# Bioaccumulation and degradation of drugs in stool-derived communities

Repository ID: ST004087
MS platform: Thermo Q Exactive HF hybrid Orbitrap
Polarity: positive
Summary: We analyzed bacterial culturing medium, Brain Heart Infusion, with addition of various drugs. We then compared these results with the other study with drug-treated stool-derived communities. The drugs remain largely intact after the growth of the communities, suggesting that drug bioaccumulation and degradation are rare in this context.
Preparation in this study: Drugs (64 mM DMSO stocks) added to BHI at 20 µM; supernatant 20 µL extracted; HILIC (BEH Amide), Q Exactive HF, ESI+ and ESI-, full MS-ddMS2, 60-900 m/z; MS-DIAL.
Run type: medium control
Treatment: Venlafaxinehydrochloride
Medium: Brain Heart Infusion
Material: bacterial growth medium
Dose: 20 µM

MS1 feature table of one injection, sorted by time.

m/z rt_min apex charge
289.012 1.82 6.0e5 -
201.087 1.82 4.4e5 -
103.809 1.83 1.8e6 -
104.407 1.83 1.8e6 -
147.113 1.83 6.8e5 -
139.988 1.83 6.1e5 -
72.081 1.84 4.1e6 -
190.107 1.84 2.2e6 -
251.175 1.84 1.8e6 -
156.102 1.84 1.4e6 -
187.087 1.84 8.4e5 -
328.916 1.84 8.0e5 -
247.108 1.84 6.5e5 -
189.087 1.84 5.6e5 -
85.076 1.85 3.6e6 -
285.160 1.85 1.3e6 -
311.106 1.85 6.2e5 -
175.119 1.85 6.1e5 -
246.145 1.85 3.5e5 -
186.076 1.86 2.5e6 1
747.371 1.86 2.5e6 1
180.102 1.86 1.8e6 -
208.181 1.86 1.2e6 -
125.090 1.86 9.7e5 -
221.129 1.86 5.9e5 -
769.353 1.86 5.6e5 -
212.092 1.86 5.5e5 -
212.103 1.86 5.1e5 -
217.064 1.86 4.1e5 -
123.092 1.86 3.8e5 -
230.102 1.86 4.7e6 1
90.055 1.86 3.3e6 -
158.093 1.86 1.8e6 -
469.266 1.86 8.0e5 -
390.176 1.86 7.8e5 -
272.128 1.86 7.6e5 -
270.189 1.86 6.7e5 -
170.092 1.86 5.8e5 -
487.276 1.86 5.6e5 -
267.171 1.86 5.3e5 -
313.212 1.86 5.2e5 -
98.072 1.86 4.7e5 -
243.145 1.86 4.6e5 -
181.097 1.86 4.5e5 -
249.160 1.86 4.3e5 -
248.113 1.86 3.9e5 -
299.175 1.86 3.7e5 -
128.082 1.86 3.6e5 -
153.102 1.87 4.5e6 1
197.129 1.87 4.1e6 1
151.075 1.87 2.1e6 -
355.188 1.87 3.4e5 -
168.102 1.88 1.8e6 -
182.081 1.88 9.0e5 -
198.113 1.88 5.4e5 -
413.240 1.88 4.9e5 -
354.166 1.88 3.9e5 -
220.108 1.88 6.6e5 -
624.246 1.88 5.0e5 -
219.113 1.88 4.9e5 -
328.187 1.88 4.8e5 -
307.144 1.88 4.3e5 -
92.037 1.88 3.9e5 -
123.055 1.88 3.7e5 -
171.113 1.88 3.4e5 -
90.055 1.89 4.5e6 -
378.239 1.89 1.1e6 -
86.060 1.89 9.5e5 -
310.213 1.89 8.6e5 -
261.124 1.89 8.0e5 -
293.113 1.89 7.7e5 -
200.103 1.89 4.2e5 -
331.197 1.89 3.7e5 -
505.230 1.90 2.5e6 1
542.283 1.90 1.2e6 1
155.082 1.90 9.6e5 -
264.113 1.90 9.1e5 -
489.308 1.90 7.2e5 1
305.150 1.90 6.8e5 -
372.224 1.90 4.2e5 -
369.214 1.90 4.1e5 -
129.066 1.90 4.0e5 -
325.187 1.90 3.7e5 -
503.253 1.90 3.7e5 -
136.076 1.90 3.7e5 -
521.225 1.90 3.6e5 -
324.064 1.90 1.1e6 1
275.103 1.90 1.1e6 -
568.298 1.90 9.4e5 1
520.241 1.90 7.9e5 -
586.382 1.90 7.8e5 1
590.283 1.90 5.7e5 1
347.197 1.90 5.5e5 -
382.184 1.90 5.2e5 -
127.087 1.90 5.0e5 -
265.118 1.90 4.1e5 -
270.145 1.91 1.1e6 -
271.144 1.91 8.2e5 -
140.107 1.91 6.0e5 -
224.128 1.91 4.8e5 -
370.070 1.91 4.8e5 -
372.213 1.91 4.8e5 -
360.213 1.91 4.3e5 -
234.134 1.91 3.5e5 -
273.160 1.92 4.7e6 1
269.186 1.92 4.1e6 -
232.154 1.92 2.4e6 -
120.081 1.92 2.1e6 -
507.282 1.92 2.1e6 1
324.203 1.92 1.8e6 1
169.257 1.92 1.6e6 -
237.160 1.92 1.5e6 1
479.212 1.92 1.3e6 1
165.102 1.92 1.2e6 -
455.323 1.92 1.1e6 1
287.171 1.92 1.1e6 -
501.271 1.92 9.5e5 -
329.043 1.92 9.3e5 -
68.130 1.92 9.3e5 -
398.240 1.92 7.7e5 -
416.323 1.92 7.6e5 -
66.116 1.92 7.5e5 -
274.176 1.92 7.1e5 -
113.071 1.92 6.4e5 -
196.145 1.92 6.1e5 -
324.129 1.92 6.1e5 -
266.186 1.92 6.0e5 -
144.102 1.92 5.7e5 -
511.149 1.92 5.6e5 -
312.130 1.92 5.6e5 -
110.060 1.92 5.4e5 -
230.115 1.92 5.2e5 -
239.150 1.92 4.8e5 -
431.265 1.92 4.7e5 -
256.133 1.92 4.4e5 -
337.224 1.92 4.3e5 -
84.126 1.92 4.1e5 -
100.112 1.92 4.0e5 -
180.113 1.92 3.8e5 -
332.182 1.92 3.8e5 -
375.167 1.92 3.4e5 -
365.182 1.92 3.5e6 1
153.041 1.92 2.1e6 -
206.085 1.92 1.9e6 1
128.107 1.92 1.8e6 -
427.219 1.92 1.6e6 1
134.071 1.92 1.5e6 -
231.134 1.92 9.9e5 -
203.049 1.92 8.8e5 -
133.072 1.92 5.9e5 -
211.108 1.92 5.8e5 -
275.139 1.92 5.7e5 -
251.101 1.92 4.3e5 -
588.376 1.92 3.9e5 -
205.064 1.93 1.9e6 -
479.262 1.93 1.2e6 1
406.197 1.93 4.9e5 -
228.134 1.93 4.2e5 -
188.139 1.93 4.1e5 -
322.187 1.93 3.8e5 -
339.167 1.93 3.8e5 -
216.123 1.93 3.6e5 -
330.181 1.93 3.6e5 -
138.091 1.94 3.7e6 1
222.171 1.94 3.7e6 1
473.276 1.94 3.5e6 1
203.103 1.94 2.9e6 1
544.241 1.94 1.8e6 1
264.134 1.94 1.6e6 -
295.129 1.94 9.5e5 -
223.144 1.94 7.0e5 -
366.202 1.94 6.9e5 -
115.087 1.94 6.4e5 -
573.304 1.94 5.9e5 -
141.066 1.94 5.1e5 -
146.129 1.94 5.0e5 -
62.788 1.94 4.9e5 -
338.182 1.94 4.2e5 -
259.144 1.94 4.0e5 -
641.329 1.94 4.0e5 -
701.386 1.94 3.8e5 -
206.103 1.94 3.7e5 -
566.272 1.94 3.6e5 -
192.113 1.94 3.5e5 -
125.071 1.95 4.3e6 1
84.081 1.95 3.9e6 -
303.170 1.95 2.1e6 1
392.255 1.95 1.3e6 1
475.293 1.95 9.1e5 1
604.335 1.95 7.3e5 1
114.055 1.95 6.1e5 -
443.323 1.95 4.6e5 -
574.286 1.95 4.3e5 -
428.250 1.95 3.7e5 -
631.252 1.95 3.5e5 -
416.054 1.95 3.4e5 -
60.064 1.95 1.9e6 -
262.098 1.95 1.9e6 -
221.103 1.95 1.5e6 1
242.186 1.95 1.2e6 -
151.087 1.95 9.9e5 -
60.058 1.95 6.9e5 -
230.186 1.95 5.9e5 -
248.140 1.95 5.9e5 -
245.128 1.95 5.5e5 -
275.160 1.95 5.2e5 -
193.097 1.95 4.5e5 -
172.108 1.96 1.9e6 1
239.175 1.96 1.8e6 1
221.092 1.96 9.1e5 -
184.097 1.96 6.4e5 -
150.066 1.96 4.1e5 -
248.161 1.96 3.8e5 -
175.087 1.97 1.9e6 -
313.155 1.97 1.2e6 1
283.129 1.97 6.7e5 -
259.104 1.97 6.3e5 -
318.218 1.97 5.4e5 -
208.156 1.97 5.1e5 -
390.176 1.97 4.7e5 -
280.996 1.97 4.7e5 -
60.045 1.97 3.1e6 -
402.308 1.97 2.0e6 1
211.119 1.97 1.3e6 -
298.115 1.97 1.2e6 -
215.049 1.97 9.9e5 -
117.102 1.97 9.2e5 -
147.055 1.97 8.4e5 -
177.139 1.97 6.0e5 -
213.160 1.97 4.3e5 -
366.237 1.97 4.1e5 -
512.287 1.97 4.1e5 -
184.083 1.97 3.7e5 -
75.069 1.97 3.6e5 -
218.092 1.97 3.6e5 -
169.097 1.98 3.9e6 1
88.112 1.98 3.7e6 -
200.092 1.98 2.4e6 1
109.076 1.98 1.7e6 -
299.197 1.98 1.0e6 1
554.330 1.98 1.0e6 -
138.103 1.98 8.0e5 -
246.134 1.98 5.0e5 -
285.135 1.99 4.4e6 1
131.095 1.99 2.4e6 -
441.307 1.99 1.7e6 1
303.134 1.99 1.2e6 1
473.345 1.99 8.8e5 -
760.425 1.99 4.4e5 -
223.155 1.99 3.8e5 -
184.145 1.99 3.8e5 -
252.147 1.99 2.8e6 -
62.787 1.99 2.7e6 -
264.171 1.99 2.7e6 1
62.788 1.99 1.9e6 -
594.398 1.99 1.9e6 1
169.061 1.99 1.7e6 -
186.087 1.99 1.6e6 -
625.367 1.99 1.2e6 1
100.051 1.99 1.2e6 -
552.376 1.99 1.1e6 1
165.102 1.99 9.4e5 -
110.072 1.99 8.5e5 -
541.335 1.99 8.0e5 -
202.123 1.99 6.4e5 -
137.141 1.99 5.1e5 -
160.133 1.99 5.1e5 -
273.132 1.99 4.9e5 -
839.523 1.99 4.6e5 -
501.293 1.99 4.3e5 -
871.492 1.99 4.1e5 -
231.145 1.99 4.0e5 -
148.108 1.99 3.9e5 -
291.116 1.99 3.8e5 -
746.420 2.00 4.8e6 1
370.209 2.00 1.8e6 1
518.259 2.00 1.6e6 1
176.092 2.00 1.2e6 -
273.160 2.00 9.0e5 -
351.075 2.00 8.4e5 -
252.170 2.00 8.3e5 -
107.071 2.00 8.0e5 -
241.155 2.00 6.8e5 -
534.233 2.00 6.6e5 -
219.124 2.00 5.3e5 -
81.045 2.00 5.3e5 -
390.224 2.00 5.2e5 -
358.187 2.00 4.2e5 -
124.067 2.00 3.9e5 -
282.134 2.00 3.4e5 -
196.097 2.01 1.1e6 -
333.181 2.01 1.0e6 1
99.056 2.01 8.3e5 -
588.433 2.01 7.8e5 -
128.071 2.01 7.2e5 -
116.107 2.01 7.1e5 -
126.055 2.01 6.8e5 -
221.128 2.01 6.3e5 -
271.144 2.01 5.6e5 -
198.160 2.01 5.3e5 -
550.196 2.01 4.7e5 -
215.103 2.01 4.3e5 -
470.261 2.01 3.4e5 -
139.087 2.01 4.7e6 1
740.456 2.01 3.2e6 1
200.103 2.01 3.2e6 -
362.194 2.01 2.0e6 -
247.119 2.01 1.9e6 -
627.318 2.01 1.7e6 1
239.139 2.01 1.7e6 1
210.113 2.01 1.5e6 -
310.187 2.01 9.2e5 -
671.413 2.01 8.1e5 1
572.345 2.01 7.8e5 -
429.307 2.01 6.9e5 -
217.130 2.01 6.4e5 -
408.249 2.01 5.8e5 -
207.113 2.01 5.3e5 -
241.100 2.01 4.3e5 -
413.203 2.01 3.6e5 -
401.240 2.01 3.5e5 -
489.365 2.02 4.2e6 1
419.215 2.02 2.9e6 -
452.251 2.02 1.9e6 -
61.297 2.02 1.3e6 -
163.123 2.02 1.2e6 -
374.171 2.02 1.1e6 1
561.313 2.02 7.8e5 -
267.169 2.02 7.5e5 -
120.066 2.02 7.4e5 -
399.224 2.02 7.3e5 -
366.225 2.02 7.1e5 -
345.111 2.02 5.4e5 -
165.114 2.02 4.7e5 -
453.282 2.02 4.5e5 -
296.197 2.02 3.6e5 -
289.223 2.02 3.5e5 -
223.094 2.03 4.3e6 -
216.098 2.03 2.7e6 -
61.296 2.03 1.8e6 -
246.183 2.03 1.3e6 -
328.166 2.03 1.3e6 1
287.142 2.03 7.4e5 -
692.397 2.03 5.5e5 1
199.071 2.03 5.0e5 -
113.048 2.03 5.0e5 -
152.071 2.03 4.7e5 -
303.239 2.04 2.8e6 1
60.064 2.04 1.7e6 -
233.059 2.04 7.4e5 -
644.413 2.04 6.8e5 1
223.144 2.04 5.6e5 -
531.329 2.04 5.5e5 -
240.102 2.04 4.8e5 -
137.071 2.04 4.7e5 -
228.171 2.04 1.6e6 -
116.071 2.04 1.4e6 -
166.134 2.04 7.2e5 -
332.208 2.04 6.5e5 -
348.156 2.04 6.3e5 -
327.239 2.04 6.3e5 -
235.175 2.04 5.6e5 -
319.185 2.04 4.7e5 -
244.097 2.04 4.5e5 -
453.254 2.04 4.4e5 -
259.129 2.04 3.7e5 -
251.114 2.04 3.5e5 -
378.239 2.05 3.0e6 1
232.118 2.05 1.2e6 -
540.376 2.05 9.0e5 1
496.324 2.05 7.1e5 1
417.250 2.05 4.3e5 -
228.123 2.05 3.9e5 -
498.329 2.06 1.6e6 1
249.091 2.06 1.3e6 -
445.245 2.06 9.1e5 2
401.276 2.06 8.6e5 -
303.134 2.06 7.8e5 -
392.182 2.06 7.0e5 -
158.081 2.06 5.8e5 -
523.361 2.06 4.9e5 -
225.160 2.06 3.6e5 -
316.187 2.06 3.4e5 -
98.830 2.06 3.4e5 -
268.129 2.06 2.3e6 1
131.118 2.06 1.9e6 -
213.123 2.06 1.1e6 -
228.098 2.06 5.0e5 -
240.123 2.06 4.2e5 -
435.260 2.06 4.1e5 -
243.080 2.06 3.9e5 -
301.249 2.06 3.8e5 -
194.093 2.07 4.4e6 1
140.071 2.07 3.0e6 1
211.144 2.07 2.9e6 -
174.124 2.07 1.6e6 -
151.087 2.07 1.1e6 -
359.208 2.07 8.8e5 -
185.128 2.07 8.6e5 -
415.292 2.07 8.3e5 -
